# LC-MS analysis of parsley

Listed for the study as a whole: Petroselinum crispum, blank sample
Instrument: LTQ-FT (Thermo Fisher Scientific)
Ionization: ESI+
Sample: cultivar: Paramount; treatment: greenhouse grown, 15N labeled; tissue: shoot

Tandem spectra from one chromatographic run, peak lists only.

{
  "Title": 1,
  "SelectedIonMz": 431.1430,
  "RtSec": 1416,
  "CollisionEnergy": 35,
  "MZ": [269.0993,413.3058,150.9690,384.7681],
  "i": [100,9,9,3]
}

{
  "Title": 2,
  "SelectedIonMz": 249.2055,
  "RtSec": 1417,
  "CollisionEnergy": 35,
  "MZ": [172.8881,230.9526,203.0500,116.8636,175.0228,100.8579,221.1031,151.0198,207.1507,188.9417],
  "i": [100,28,11,11,9,5,5,4,4,3]
}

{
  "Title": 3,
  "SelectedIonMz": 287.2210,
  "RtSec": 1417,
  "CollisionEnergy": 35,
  "MZ": [269.0692,124.9779,268.3269,222.9428,202.9632,225.0795,240.8627,243.2389,143.0457,174.9202,251.0049,160.9512,164.9354,242.0580,187.0562,171.0049,271.1512,163.1467,259.0292,134.9524,111.1059,149.1180,155.0007,189.0128,232.9471,239.0174,226.7419,215.1743],
  "i": [100,96,61,38,38,33,20,18,17,15,13,11,11,10,9,9,8,8,8,7,7,7,6,6,5,4,4,4]
}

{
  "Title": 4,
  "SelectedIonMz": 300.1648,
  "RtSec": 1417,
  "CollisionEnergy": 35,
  "MZ": [283.0637,282.1188,286.1633,254.1122,284.2235,264.8750,239.9830,138.0791,264.0003,256.1147,258.1935,272.2181,198.0196,202.1731,271.3261],
  "i": [100,77,73,13,7,7,6,6,6,6,5,5,5,3,3]
}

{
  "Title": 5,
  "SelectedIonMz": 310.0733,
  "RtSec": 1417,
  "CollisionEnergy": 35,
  "MZ": [130.9480,301.0070,278.0665,245.0265,272.0327,179.9845,180.9878,292.1775,264.2285,301.6696,265.1362,163.0345,251.1310,233.0254,129.8296,234.0642,272.7122],
  "i": [100,100,53,41,40,16,11,9,8,8,6,5,5,5,5,4,3]
}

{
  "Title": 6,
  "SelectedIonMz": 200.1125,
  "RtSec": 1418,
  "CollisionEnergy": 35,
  "MZ": [183.0084,181.9923,158.9644,172.0491,84.0872,97.9969,128.9797,111.9800,154.1144,126.0608,139.9631,97.0851,164.1089,82.9671,93.8756,111.0399,100.1143,109.0974,170.8029,108.1253,186.2206,184.0871,95.9819,121.0529,185.0426],
  "i": [100,59,40,22,15,11,11,10,8,8,8,7,7,5,5,5,5,5,4,4,4,3,3,3,3]
}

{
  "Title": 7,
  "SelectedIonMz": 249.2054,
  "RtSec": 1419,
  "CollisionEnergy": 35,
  "MZ": [172.9657,231.0281,114.8989,116.9914,203.0728,151.0098,193.0567,187.0609,174.9118,100.8711,204.9906,220.9645],
  "i": [100,46,29,15,13,9,9,4,4,4,3,3]
}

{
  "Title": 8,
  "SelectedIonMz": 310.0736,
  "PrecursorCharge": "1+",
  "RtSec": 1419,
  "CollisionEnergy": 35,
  "MZ": [130.9631,300.9827,277.9807,271.9948,244.9551,179.9707,292.1443,181.0721,301.6928,264.0937,291.1114,232.9483,163.1035,278.7185,129.9711,234.0671,177.1062,263.2438,131.9987,265.1176],
  "i": [100,97,53,43,27,17,17,11,9,7,7,6,6,6,5,5,4,4,4,4]
}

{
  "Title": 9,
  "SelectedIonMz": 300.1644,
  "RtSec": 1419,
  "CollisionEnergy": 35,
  "MZ": [282.1379,283.0114,286.0969,259.1916,255.3207,284.1335,121.0010,241.0705,237.0284,103.0409,269.9163,213.0283,120.1217,271.9948,232.1626],
  "i": [100,95,79,12,12,10,8,6,5,4,4,4,3,3,3]
}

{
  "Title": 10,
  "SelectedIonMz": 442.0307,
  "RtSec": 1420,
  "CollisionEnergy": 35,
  "MZ": [423.4868,369.9767,315.1565,424.4446,309.9561,147.0428,287.2344,302.0187,425.4299,133.0345,295.8726,321.9625,367.9894,368.7307,308.7371,377.2121,283.2735,267.0494,214.2540,337.9058,335.0118,177.1416,396.3055,291.1973,263.1085,407.3612,412.2332,400.7509],
  "i": [100,39,35,19,12,11,11,11,10,8,8,7,7,6,6,6,5,5,5,5,5,5,5,5,5,4,4,4]
}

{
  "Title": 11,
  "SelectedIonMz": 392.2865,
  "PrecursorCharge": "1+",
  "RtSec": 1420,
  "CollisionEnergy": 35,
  "MZ": [149.0156,382.6913,150.0746,167.0408,278.8457,374.1210,279.9246,368.7626,347.0526,375.1479,348.2362,262.0466,371.3563,252.2432,135.9278,270.0565,275.2122,295.1083],
  "i": [100,47,46,27,14,13,12,10,9,7,5,5,5,4,4,4,3,3]
}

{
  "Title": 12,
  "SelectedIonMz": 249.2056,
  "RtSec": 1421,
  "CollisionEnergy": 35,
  "MZ": [173.0173,231.0164,114.9152,116.9618,151.0518,203.0000,100.8807,212.9706,193.1791],
  "i": [100,43,27,11,8,7,6,4,3]
}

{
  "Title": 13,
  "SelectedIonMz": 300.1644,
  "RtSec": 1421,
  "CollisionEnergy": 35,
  "MZ": [282.1814,283.1347,286.1527,256.1875,255.2075,218.9521,268.7701,272.8136,121.1519,265.3312,258.1398,254.2640,240.9003,297.7095,284.1133,229.1938,187.1230,193.8736,107.0002],
  "i": [100,84,82,17,8,6,6,5,5,5,5,5,5,4,4,4,4,3,3]
}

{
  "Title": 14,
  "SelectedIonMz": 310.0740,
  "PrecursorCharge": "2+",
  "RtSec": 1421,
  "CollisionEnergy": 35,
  "MZ": [181.0598,162.9579,293.0398,235.0219,301.6803,130.9973,278.7218,189.0652,490.1932,167.0831,171.0320,283.0873,360.1308,144.8657,245.7043,359.1319,491.2136,272.5267],
  "i": [100,30,22,18,14,14,13,9,8,7,7,7,5,5,5,4,4,3]
}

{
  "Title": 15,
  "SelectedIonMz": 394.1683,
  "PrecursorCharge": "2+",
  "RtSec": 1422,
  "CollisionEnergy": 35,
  "MZ": [349.9675,196.9725,376.3619,335.0629,348.1374,377.0649,178.9733,147.0394,363.9236,366.0665,294.2011,358.9571,384.5262,291.4040,349.2646,654.4293,330.2131,331.7717,137.0999,246.2471,346.5094,148.9580,352.0833,287.9975,323.1061,339.3740,375.3553,282.6847],
  "i": [100,67,40,39,36,29,22,19,19,19,14,14,14,14,14,13,11,10,10,9,9,8,7,6,6,6,6,6]
}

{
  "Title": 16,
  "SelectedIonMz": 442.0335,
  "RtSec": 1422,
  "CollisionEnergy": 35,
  "MZ": [423.3827,133.0768,424.2392,432.6890,363.2902,209.0244,353.0940,367.7275,219.1029,315.3406,370.0107,242.9071,382.8563,249.9853,425.4007,268.7798,395.1465,321.3268,407.4685,235.1041,406.7368,414.1956,344.1492,203.1615,413.4273,284.2556,306.1085,262.1901],
  "i": [100,49,22,22,20,20,19,19,18,16,15,14,12,12,12,11,10,8,8,7,7,7,6,6,6,6,5,5]
}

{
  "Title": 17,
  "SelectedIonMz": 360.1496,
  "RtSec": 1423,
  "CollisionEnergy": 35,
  "MZ": [341.3143,342.3897,324.8194,179.0525,198.0900,179.9907,150.9970,333.3939,316.0388,174.2115,272.1411,106.0779,244.2460],
  "i": [100,24,24,12,12,10,9,4,4,4,3,3,3]
}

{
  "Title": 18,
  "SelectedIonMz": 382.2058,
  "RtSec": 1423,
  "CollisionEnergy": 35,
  "MZ": [252.0605,253.0960,364.2776,336.1154,233.9953,217.0007,365.1212,149.1024,346.0706,174.8517,292.9443,219.9885,263.9095,290.6912,343.1406,354.3386,338.0627,301.1252,216.0139,373.1463,237.2622,340.3514,202.7671,308.0720,261.0773,235.0857,181.0268,339.2106],
  "i": [100,35,29,14,13,11,10,8,8,8,6,6,6,6,6,6,5,5,5,5,5,4,4,4,3,3,3,3]
}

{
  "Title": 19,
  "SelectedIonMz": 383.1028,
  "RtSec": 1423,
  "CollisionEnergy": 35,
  "MZ": [252.9738,235.0402,365.2271,217.0296,133.0904],
  "i": [100,27,8,6,5]
}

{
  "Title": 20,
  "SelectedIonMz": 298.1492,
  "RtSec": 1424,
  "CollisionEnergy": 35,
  "MZ": [245.0990,262.9108,280.2250,100.9125,282.1649,280.9413,279.1671,261.9014,215.0721,212.0819,268.3124,283.8231,289.2559,136.0821,199.0767,198.1101,269.2857,179.8085,194.9706,270.3168,133.1605,231.0035,254.1733],
  "i": [100,97,72,66,43,40,27,21,16,12,11,9,9,7,6,6,6,4,3,3,3,3,3]
}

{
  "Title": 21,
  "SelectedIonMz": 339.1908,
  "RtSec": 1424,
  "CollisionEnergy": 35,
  "MZ": [177.1094,321.0319,207.0549,131.0129,133.0041,303.0081,293.0403,311.0726,297.0964,189.0161,280.1636,158.8711,324.2577,283.2671,271.2979,266.9930,191.0903,174.9809,330.9474],
  "i": [100,63,35,31,23,18,18,13,9,7,7,6,5,4,4,4,4,3,3]
}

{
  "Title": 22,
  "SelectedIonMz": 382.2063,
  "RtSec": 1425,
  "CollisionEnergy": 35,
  "MZ": [252.1888,253.0582,364.2011,234.1150,336.9003,346.6569,336.1627,166.8997,365.3291,338.1156,346.0085,149.0140,220.2718,314.7471,323.0655,212.7574,273.0434,286.0355,218.0150,216.9445,261.8428,349.0003,302.0693,202.9784,311.2362,219.0775,178.1479,238.0074],
  "i": [100,44,40,23,19,18,14,13,11,10,7,7,6,6,5,5,5,5,4,4,4,4,4,4,4,3,3,3]
}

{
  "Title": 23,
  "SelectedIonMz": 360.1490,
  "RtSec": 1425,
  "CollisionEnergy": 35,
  "MZ": [341.3551,342.8074,342.1173,198.1420,324.9628,299.6878,324.1427,153.0425,179.9863,197.1610,297.3117,177.0959],
  "i": [100,25,21,12,11,7,6,5,5,4,4,3]
}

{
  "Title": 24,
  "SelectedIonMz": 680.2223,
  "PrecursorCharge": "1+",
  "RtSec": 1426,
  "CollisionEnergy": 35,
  "MZ": [662.5928,299.0545,364.9370,313.3087,470.9274,661.5605,322.6998,454.3343,286.8766,305.1800,255.1454,280.9018,307.0579,349.2637,548.1284,488.4831,441.3898,455.4216,245.1709,536.0950,363.4227,621.2266,458.8932,531.9534,472.2599,395.0330,353.2006,396.9582],
  "i": [100,52,46,39,35,35,30,24,22,19,19,19,18,12,11,11,9,9,9,9,9,8,8,7,6,6,6,6]
}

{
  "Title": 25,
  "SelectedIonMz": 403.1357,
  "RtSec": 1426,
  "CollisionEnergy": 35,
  "MZ": [241.2241,385.1976,273.2793,132.9294,323.2714,195.0327,247.2248,342.8170,285.3011,253.2960,329.2074,367.3615,357.3777,297.2883,302.9903,386.2148,339.2874,333.2527,287.1478],
  "i": [100,37,9,9,9,6,6,6,6,6,4,4,4,4,4,3,3,3,3]
}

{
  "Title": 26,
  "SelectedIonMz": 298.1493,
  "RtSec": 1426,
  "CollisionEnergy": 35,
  "MZ": [262.9183,280.2449,245.1142,100.9716,118.8365,279.1057,281.0661,282.1000,215.0655,253.1334,227.0388,252.0518,245.9424,255.2710,239.1028,269.2328,258.9354,288.7481,179.0730,220.1761,270.2415,221.1573,284.1585,137.0033,214.1421],
  "i": [100,80,49,27,27,21,21,17,14,9,8,7,6,6,5,5,5,5,4,3,3,3,3,3,3]
}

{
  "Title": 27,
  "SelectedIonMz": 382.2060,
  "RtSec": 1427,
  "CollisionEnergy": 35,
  "MZ": [252.0721,252.9647,338.3185,235.1241,293.0567,335.9838,234.0247,364.2236,365.2071,336.8503,298.1118,322.6695,318.0336,292.0695,346.7157,294.1486,366.2459,111.1442,354.2227,350.4350,301.9354,290.2165,253.9283,231.1961,255.2593,203.0581,185.1073,117.1478],
  "i": [100,54,31,30,23,21,19,19,18,16,16,15,14,13,13,12,12,11,11,10,9,8,7,7,7,7,5,5]
}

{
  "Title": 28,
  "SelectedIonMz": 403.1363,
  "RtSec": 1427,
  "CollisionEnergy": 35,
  "MZ": [241.0248,340.3820,385.2843,384.3056,218.8923,341.4131,211.1250,386.1235,357.6777,263.2077],
  "i": [100,30,16,9,8,8,3,3,3,3]
}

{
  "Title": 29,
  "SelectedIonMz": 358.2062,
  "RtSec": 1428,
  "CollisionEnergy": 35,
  "MZ": [151.0838,339.8059,313.1121,314.3710,133.0948,106.0675],
  "i": [100,16,12,6,5,3]
}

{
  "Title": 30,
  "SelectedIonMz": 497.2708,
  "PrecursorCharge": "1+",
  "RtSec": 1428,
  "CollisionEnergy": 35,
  "MZ": [479.0020,379.0064,321.1052,487.9761,449.3004,433.3105,381.1690,335.0624,251.1846,316.6871,219.2142,311.1039,294.7092,266.8833,305.0107,277.0309,408.7092,468.9529],
  "i": [100,11,9,7,6,5,5,5,5,5,4,4,4,4,3,3,3,3]
}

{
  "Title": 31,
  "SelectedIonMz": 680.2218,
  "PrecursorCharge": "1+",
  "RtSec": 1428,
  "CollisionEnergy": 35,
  "MZ": [662.1628,307.1371,254.8579,364.2112,369.9694,662.8050,504.3676,364.8594,298.8113,310.1577,437.0555,308.7245,494.7095,413.1910,322.7769,472.7969,297.0627,498.3883,488.9297,549.8405,377.1602,514.1713,512.2237,244.9993,645.1133,349.0486,357.1287,347.0527],
  "i": [100,58,40,34,30,30,27,26,22,19,18,17,17,16,16,14,14,11,10,9,9,9,9,8,8,8,7,7]
}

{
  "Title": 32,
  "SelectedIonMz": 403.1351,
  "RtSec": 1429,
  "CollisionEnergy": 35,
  "MZ": [241.1021,385.0849,271.0305,384.0737,328.9453,367.4024,259.1630],
  "i": [100,10,4,4,4,4,3]
}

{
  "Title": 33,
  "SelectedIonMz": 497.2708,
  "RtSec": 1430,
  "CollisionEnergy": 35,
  "MZ": [478.9217,321.0902,236.8071,166.9348,335.0409,479.6565,348.7759,311.0426,451.3984,368.2549,378.9479,433.2651,373.3427,369.1821,455.9155,293.1980,346.9611,165.0810,407.2480,283.3012],
  "i": [100,28,20,19,16,15,11,9,8,8,7,6,6,5,5,5,5,5,4,4]
}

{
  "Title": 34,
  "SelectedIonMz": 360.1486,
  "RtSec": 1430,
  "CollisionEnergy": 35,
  "MZ": [341.3993,324.9630,315.2337,198.0985,314.1856,148.9131,316.2169,268.3192,106.0531],
  "i": [100,8,7,6,5,4,4,3,3]
}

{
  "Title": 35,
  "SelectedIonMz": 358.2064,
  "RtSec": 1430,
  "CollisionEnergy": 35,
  "MZ": [150.9647,340.3158,313.0189,312.3396],
  "i": [100,76,15,9]
}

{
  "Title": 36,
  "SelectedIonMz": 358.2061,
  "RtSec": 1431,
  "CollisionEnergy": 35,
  "MZ": [150.9395,340.3688,312.6884,314.1639,339.3329,106.0636],
  "i": [100,83,25,6,5,4]
}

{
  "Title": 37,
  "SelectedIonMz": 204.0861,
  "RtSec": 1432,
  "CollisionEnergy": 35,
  "MZ": [162.9849,168.0141,185.9045,59.9804,145.0555,113.9046,125.9886,143.9852,137.9811,187.0181,156.0466,95.9756,127.0058,85.0295,162.0047,180.9125,195.0426,149.9855,160.0680,96.8838,109.0152,160.8048,188.9946,176.1465,146.9886,133.1163,158.0966,98.9415],
  "i": [100,97,77,77,69,66,44,32,28,26,16,14,13,13,12,12,9,8,6,6,5,5,5,5,4,3,3,3]
}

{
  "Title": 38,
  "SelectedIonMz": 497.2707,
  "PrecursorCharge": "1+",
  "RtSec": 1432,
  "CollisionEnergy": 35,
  "MZ": [479.1349,349.1561,379.1148,335.2200,166.9332,436.9235,316.9828,321.3333,236.8912,461.2628,293.2400,162.8787,315.1359,434.3139,277.2100,398.9528,362.9653,311.2561,271.1719,487.9564,369.2181,359.1339],
  "i": [100,36,33,31,26,21,15,14,12,9,7,7,7,6,6,5,5,4,4,4,4,3]
}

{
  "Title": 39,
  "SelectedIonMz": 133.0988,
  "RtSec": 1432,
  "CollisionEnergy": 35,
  "MZ": [86.9826],
  "i": [100]
}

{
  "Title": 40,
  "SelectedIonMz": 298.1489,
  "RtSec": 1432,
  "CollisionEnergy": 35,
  "MZ": [245.0158,262.8995,280.2556,118.9368,282.1208,281.1744,214.9209,101.0228,289.1252,179.1741,255.1445,196.1525,270.2955,284.1713,140.0962,181.1533,232.8321,256.9443,195.0695,240.1226,292.6935,208.2086,120.9952,216.8158,256.0836,283.2932,135.9634,227.2629],
  "i": [100,99,92,42,25,22,20,20,18,9,9,8,7,7,7,7,6,6,5,5,5,5,5,4,4,4,4,4]
}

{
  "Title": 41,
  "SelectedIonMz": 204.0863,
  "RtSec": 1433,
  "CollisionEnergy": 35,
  "MZ": [167.9879,59.9206,145.0065,163.0271,185.9476,113.9329,126.0172,143.9469,186.9878,156.0090,84.9088,95.9590,137.9236,161.9758,181.0039,127.0732,97.0398,83.9037,149.8723,157.9212,173.9389,176.1003,107.9788,98.9442],
  "i": [100,76,65,60,59,54,40,30,28,23,16,15,15,13,10,7,5,5,4,4,3,3,3,3]
}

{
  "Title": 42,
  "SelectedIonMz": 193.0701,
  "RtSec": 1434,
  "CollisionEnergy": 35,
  "MZ": [146.8688,174.9197,156.9104,164.9945,128.8691,137.0414,151.0749,116.8935,108.8659,121.0556,149.0712,122.8880,183.8961,118.9217,163.1190,132.9773],
  "i": [100,73,42,29,7,6,6,5,4,4,4,4,3,3,3,3]
}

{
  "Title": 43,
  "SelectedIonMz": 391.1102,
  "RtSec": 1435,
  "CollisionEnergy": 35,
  "MZ": [373.1343,141.0755,251.1028,148.9236,211.0516,228.9884,134.9471,167.0546,279.0127,193.1204,329.2918],
  "i": [100,27,25,21,20,17,11,6,5,5,4]
}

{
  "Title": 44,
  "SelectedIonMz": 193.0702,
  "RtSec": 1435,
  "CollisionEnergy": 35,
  "MZ": [146.8640,175.0197,156.9609,164.8994,129.0345,148.9890,116.8790,135.0706,138.9174,151.9918,137.0368,176.9988,150.9160],
  "i": [100,72,38,28,10,7,6,6,6,5,5,4,4]
}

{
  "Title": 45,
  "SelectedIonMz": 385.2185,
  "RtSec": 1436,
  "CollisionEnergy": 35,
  "MZ": [367.0715,133.0656,322.9525,327.2140,255.1866,223.1674,263.0473,265.2851,271.2270,367.9066,348.8984,292.9620,325.0670,309.2586,237.0314,339.9522,179.1460,340.7376,344.0075,283.2292,314.1742,339.1800,253.9068,277.1782,253.1632,357.2977,164.8760,324.1768],
  "i": [100,80,59,42,30,18,15,13,12,11,10,10,10,9,9,9,8,7,7,7,6,6,5,5,5,5,5,5]
}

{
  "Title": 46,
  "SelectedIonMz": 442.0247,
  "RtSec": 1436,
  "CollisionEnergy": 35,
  "MZ": [423.6707,432.5190,370.0952,376.2462,419.1186,396.0561,129.1035,381.2909,400.1043,315.2692,189.1060,213.0989,362.1079,302.9540,382.1347,176.9832,272.3431,422.7926,280.1371,293.3312,303.9666,340.2740,397.2146,306.2249,287.2452,283.1208,358.2665,424.3476],
  "i": [100,57,50,49,45,30,22,22,20,19,18,18,18,18,16,14,13,13,13,13,13,12,11,10,10,10,9,8]
}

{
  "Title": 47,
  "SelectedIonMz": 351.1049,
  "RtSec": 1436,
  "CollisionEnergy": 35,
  "MZ": [279.1402,333.2063,319.1018,307.1586,189.0300,322.7618,305.0349,233.1181,289.1840,275.0700,229.0320,271.0733,286.6913,283.1445,267.0933,301.1469,293.2827,255.9835],
  "i": [100,75,24,22,10,7,7,6,6,6,5,4,4,4,4,3,3,3]
}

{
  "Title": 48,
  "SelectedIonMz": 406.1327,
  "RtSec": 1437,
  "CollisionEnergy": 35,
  "MZ": [227.1408,388.2203,272.9973,180.9904,352.2379,274.2937,244.1248,371.3728,178.8791,321.2034,132.9952,387.2648,362.1368,256.2820,243.1723,174.1977,285.3256,336.2594,134.0342,369.6820,300.0181,179.8995,389.0981,334.9785,347.1212,162.2060,299.1829,353.3005],
  "i": [100,28,27,21,21,16,13,11,10,8,8,8,8,8,7,6,6,6,6,6,6,6,5,4,4,4,4,3]
}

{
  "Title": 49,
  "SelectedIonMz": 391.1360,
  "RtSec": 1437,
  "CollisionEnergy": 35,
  "MZ": [373.1773,211.0986,229.0396,148.9990,251.0961,140.9968,193.0148,134.9631,167.0185,329.1791],
  "i": [100,22,15,13,9,6,4,4,3,3]
}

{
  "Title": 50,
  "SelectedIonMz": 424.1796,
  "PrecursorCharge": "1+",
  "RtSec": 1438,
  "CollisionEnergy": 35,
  "MZ": [226.9476,209.1218,167.1183,177.0159,323.1082,262.0706,406.2563,306.0553,261.1615,324.1611,292.1988],
  "i": [100,14,8,8,6,5,4,4,4,3,3]
}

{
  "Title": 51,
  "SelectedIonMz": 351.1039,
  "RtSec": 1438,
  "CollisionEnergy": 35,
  "MZ": [279.0817,333.1831,307.2295,229.1291,319.0616,189.1240,322.8271,305.2245,309.2051,308.1765,283.3109,188.0325,289.0187],
  "i": [100,86,24,20,15,14,7,7,5,4,4,3,3]
}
